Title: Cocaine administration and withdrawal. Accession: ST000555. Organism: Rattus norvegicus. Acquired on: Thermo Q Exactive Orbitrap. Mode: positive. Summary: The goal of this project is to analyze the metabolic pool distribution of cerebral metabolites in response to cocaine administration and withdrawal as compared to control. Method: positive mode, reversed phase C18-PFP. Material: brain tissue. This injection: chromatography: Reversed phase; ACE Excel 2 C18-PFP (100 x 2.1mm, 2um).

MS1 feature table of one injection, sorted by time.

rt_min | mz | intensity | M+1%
4.35 | 974.8 | 3.2e4 | -
4.36 | 576.1 | 8.1e4 | 40
4.36 | 194.1 | 4.1e4 | -
4.36 | 440.9 | 4.0e4 | -
4.36 | 570.3 | 3.3e4 | -
4.36 | 416.3 | 3.1e4 | -
4.36 | 95.2 | 3.1e4 | -
4.37 | 231.0 | 6.2e4 | -
4.37 | 214.1 | 3.6e4 | -
4.37 | 242.0 | 8.8e4 | -
4.37 | 590.8 | 7.7e4 | -
4.37 | 452.3 | 5.8e4 | -
4.37 | 591.6 | 5.7e4 | -
4.37 | 585.2 | 4.7e4 | 31
4.38 | 994.6 | 5.0e4 | -
4.38 | 927.2 | 4.9e4 | -
4.38 | 451.8 | 4.5e4 | -
4.38 | 598.3 | 4.1e4 | -
4.38 | 579.3 | 3.6e4 | -
4.38 | 943.3 | 3.6e4 | -
4.38 | 208.3 | 3.4e4 | -
4.38 | 999.7 | 3.4e4 | -
4.38 | 942.3 | 3.4e4 | -
4.39 | 923.8 | 1.0e5 | 37
4.39 | 926.7 | 8.6e4 | 83
4.39 | 866.0 | 7.3e4 | -
4.39 | 944.2 | 6.9e4 | 44
4.39 | 860.3 | 6.8e4 | 31
4.39 | 462.9 | 6.4e4 | -
4.39 | 454.4 | 5.9e4 | 48
4.39 | 939.6 | 3.8e4 | -
4.39 | 985.0 | 3.6e4 | -
4.39 | 463.9 | 3.6e4 | -
4.39 | 459.7 | 3.5e4 | -
4.39 | 347.3 | 3.2e4 | -
4.39 | 918.7 | 3.0e4 | -
4.40 | 987.7 | 1.2e5 | -
4.40 | 929.2 | 9.9e4 | -
4.40 | 908.4 | 8.3e4 | -
4.40 | 989.8 | 7.8e4 | 72
4.40 | 997.3 | 7.7e4 | -
4.40 | 599.8 | 7.1e4 | -
4.40 | 923.5 | 6.8e4 | 54
4.40 | 917.2 | 6.6e4 | -
4.40 | 928.2 | 5.9e4 | -
4.40 | 932.8 | 5.7e4 | -
4.40 | 463.3 | 5.5e4 | -
4.40 | 606.4 | 5.1e4 | -
4.40 | 935.6 | 5.1e4 | -
4.40 | 605.5 | 5.1e4 | -
4.40 | 937.3 | 4.3e4 | -
4.40 | 926.0 | 4.2e4 | -
4.40 | 999.0 | 4.2e4 | -
4.40 | 458.5 | 3.7e4 | -
4.40 | 612.0 | 3.7e4 | -
4.40 | 930.9 | 6.7e4 | 64
4.40 | 627.8 | 4.6e4 | -
4.40 | 827.5 | 4.0e4 | -
4.40 | 248.1 | 3.3e4 | -
4.40 | 965.1 | 3.1e4 | -
4.40 | 936.2 | 3.1e4 | -
4.41 | 991.6 | 6.5e4 | 67
4.41 | 986.4 | 6.0e4 | -
4.41 | 469.8 | 5.1e4 | -
4.41 | 620.1 | 4.7e4 | -
4.41 | 614.5 | 4.6e4 | -
4.41 | 475.2 | 4.5e4 | -
4.42 | 992.1 | 8.5e4 | 63
4.42 | 473.5 | 4.0e4 | -
4.42 | 474.3 | 3.0e4 | -
4.43 | 640.6 | 1.1e5 | 35
4.43 | 485.1 | 1.1e5 | -
4.43 | 486.3 | 6.8e4 | -
4.43 | 472.1 | 3.2e4 | -
4.43 | 970.9 | 1.4e5 | 47
4.43 | 984.4 | 1.2e5 | 48
4.43 | 981.8 | 1.1e5 | -
4.43 | 976.2 | 9.8e4 | -
4.43 | 989.0 | 9.1e4 | -
4.43 | 978.5 | 6.0e4 | 78
4.43 | 634.8 | 4.7e4 | 66
4.43 | 476.3 | 3.2e4 | -
4.44 | 655.5 | 1.3e5 | -
4.44 | 95.9 | 8.6e4 | -
4.44 | 483.3 | 4.5e4 | -
4.44 | 649.4 | 4.1e4 | -
4.44 | 479.1 | 3.8e4 | -
4.44 | 978.9 | 3.7e4 | -
4.45 | 330.1 | 4.3e4 | -
4.45 | 487.5 | 4.3e4 | -
4.45 | 844.3 | 3.9e4 | -
4.45 | 843.1 | 3.7e4 | 68
4.45 | 291.2 | 3.1e4 | -
4.46 | 187.0 | 1.1e5 | -
4.46 | 669.9 | 9.2e4 | -
4.46 | 670.6 | 7.6e4 | -
4.46 | 290.2 | 6.4e4 | -
4.46 | 218.1 | 6.2e4 | -
4.46 | 664.1 | 5.8e4 | 18
4.46 | 502.7 | 5.0e4 | -
